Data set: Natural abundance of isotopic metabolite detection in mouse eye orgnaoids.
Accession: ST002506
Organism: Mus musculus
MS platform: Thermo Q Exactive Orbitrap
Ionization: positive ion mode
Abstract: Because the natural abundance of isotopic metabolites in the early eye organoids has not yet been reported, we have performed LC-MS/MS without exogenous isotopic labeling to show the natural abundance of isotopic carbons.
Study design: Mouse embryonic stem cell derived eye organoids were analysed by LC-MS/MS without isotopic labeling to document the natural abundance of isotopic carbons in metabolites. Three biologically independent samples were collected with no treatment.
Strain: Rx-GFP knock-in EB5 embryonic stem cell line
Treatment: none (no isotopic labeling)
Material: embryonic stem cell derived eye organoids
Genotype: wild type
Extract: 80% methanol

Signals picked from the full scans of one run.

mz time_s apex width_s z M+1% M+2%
106.0497 634 2.2e6 18 - - -
178.0085 634 1.9e6 11 - - -
177.0245 634 1.2e6 15 - - -
150.0136 635 4.2e7 19 1 3 1
232.0165 635 1.1e7 21 1 6 1
396.0220 635 7.2e6 19 1 9 3
560.0276 635 3.4e6 23 1 15 4
642.0299 635 2.2e6 24 1 18 5
359.0406 635 1.4e6 13 - - -
199.9903 635 1.3e6 15 - - -
806.0351 635 1.2e6 24 1 23 -
64.0159 637 8.6e7 8 - - -
314.0193 637 1.6e7 21 1 8 1
362.0943 637 5.6e6 31 1 10 -
478.0251 637 4.8e6 23 1 13 4
83.0603 637 4.2e6 10 - - -
724.0324 637 1.5e6 23 1 16 -
277.0378 637 1.5e6 13 1 8 -
64.0159 642 5.8e7 6 - - -
200.0403 645 1.6e7 27 1 6 -
156.0765 645 1.3e7 21 1 6 -
114.0661 645 5.3e6 63 - - -
280.0916 647 1.5e7 29 1 7 -
178.0585 647 7.7e6 26 1 6 -
282.0432 647 5.0e6 27 1 9 -
364.0459 647 4.1e6 29 1 11 -
446.0489 647 2.4e6 29 1 15 -
104.1069 648 9.2e6 31 1 5 -
528.0520 648 2.0e6 27 1 17 -
258.1097 648 1.5e6 23 1 7 -
610.0536 648 1.4e6 29 1 24 -
238.0446 648 1.4e6 18 - - -
444.0973 648 1.2e6 26 1 13 -
296.0653 650 5.9e6 34 1 8 6
260.0268 650 1.3e6 15 - - -
146.0186 652 2.8e7 11 - - -
64.0159 653 8.0e7 15 - - -
83.0603 656 3.9e6 16 - - -
104.9922 661 1.3e8 23 - - -
146.0186 661 2.9e7 34 - - -
843.0155 661 4.4e6 24 1 22 -
268.9922 661 3.1e6 97 - - -
538.9680 661 2.2e6 26 - - -
620.9695 661 1.9e6 24 1 14 -
448.9775 661 1.7e6 29 1 11 7
702.9720 661 1.3e6 26 1 16 -
164.9202 663 6.0e6 5 - - -
104.9922 666 1.2e8 10 - - -
90.0913 666 2.7e6 145 - - -
123.0551 668 8.5e6 68 - - -
90.0549 668 3.8e6 156 - - -
164.9202 669 4.6e7 8 - - -
574.9344 669 3.5e6 23 1 10 4
656.9369 669 2.6e6 23 - - -
738.9391 669 1.8e6 23 - - -
820.9420 669 1.1e6 26 1 19 -
410.9288 671 9.1e6 21 1 7 -
492.9319 671 5.6e6 23 1 8 4
265.1115 671 2.3e6 184 - - -
287.9496 671 1.1e6 21 - - -
328.9259 673 1.6e7 21 1 4 4
83.0603 673 4.8e6 29 - - -
204.9127 673 1.9e6 19 - - -
286.9155 673 1.6e6 19 - - -
262.8972 673 1.2e6 19 - - -
64.0159 674 6.7e7 6 - - -
164.9202 674 4.9e7 13 - - -
142.9384 674 2.7e7 18 - - -
246.9232 674 2.6e7 21 - - -
183.9649 674 1.1e7 16 1 2 4
114.0661 674 7.1e6 210 - - -
306.8511 674 6.0e6 15 - - -
284.8693 674 5.0e6 15 - - -
262.8877 674 4.0e6 15 - - -
388.8539 674 3.4e6 15 - - -
470.8570 674 2.2e6 15 - - -
552.8603 674 1.4e6 18 1 10 -
634.8619 674 1.1e6 15 1 14 -
180.8942 676 2.4e6 19 - - -
166.9160 676 1.8e6 19 - - -
205.9468 677 4.1e6 19 - - -
123.0551 682 1.4e7 16 1 6 -
116.0705 684 6.4e6 192 - - -
64.0159 685 6.9e7 19 - - -
62.9819 690 1.5e6 47 - - -
104.9922 692 1.3e8 24 - - -
433.0038 692 4.0e7 229 - - -
146.0187 692 2.8e7 8 - - -
515.0069 692 2.5e7 226 - - -
597.0095 692 1.5e7 224 - - -
679.0109 692 9.7e6 223 - - -
761.0132 692 6.0e6 223 - - -
64.0159 700 6.9e7 6 - - -
388.9792 700 2.2e6 16 1 11 10
284.9944 702 4.7e6 16 1 6 10
306.9764 702 3.7e6 18 1 6 8
241.0308 702 3.1e6 15 1 9 7
62.9819 703 1.6e6 11 - - -
470.9823 703 1.3e6 18 - - -
64.0159 713 7.2e7 13 - - -
